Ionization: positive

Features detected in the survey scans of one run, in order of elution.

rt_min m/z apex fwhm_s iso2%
0.74 812.835 2.4e1 4 -
0.78 358.832 8.6e1 4 -
0.78 276.873 8.3e1 3 -
0.79 636.642 8.1e1 4 -
0.85 120.066 5.7e1 3 -
0.85 252.973 7.8e1 4 -
0.85 131.054 5.3e1 3 -
0.86 388.902 4.3e1 3 -
0.87 177.064 6.5e1 3 -
0.87 222.986 2.9e1 4 -
0.88 249.038 5.4e1 3 -
0.91 264.022 8.4e1 4 -
0.91 265.018 7.4e1 5 -
0.92 134.045 6.8e1 8 -
0.92 652.225 6.7e1 3 -
0.92 1043.378 5.1e1 2 -
0.92 324.061 4.8e1 4 -
0.93 666.170 7.4e1 2 -
0.93 885.250 7.3e1 3 -
0.93 219.098 7.0e1 2 -
0.93 677.179 6.9e1 2 -
0.93 337.087 6.4e1 4 -
0.93 1049.318 5.3e1 2 -
0.93 441.096 5.0e1 3 -
0.93 115.039 3.8e1 5 -
0.93 175.113 3.3e1 8 -
0.93 508.148 3.0e1 2 -
0.93 189.038 2.7e1 3 -
0.94 279.045 8.6e1 3 -
0.94 673.169 7.7e1 3 -
0.94 1750.061 6.9e1 2 -
0.94 1227.374 5.8e1 4 -
0.94 1579.487 5.8e1 2 -
0.94 1407.916 4.8e1 2 -
0.94 867.778 4.6e1 2 -
0.94 308.089 3.3e1 3 -
0.94 542.137 2.7e1 2 -
0.95 576.102 4.9e1 4 -
0.95 448.167 4.3e1 4 -
0.95 381.548 4.2e1 4 -
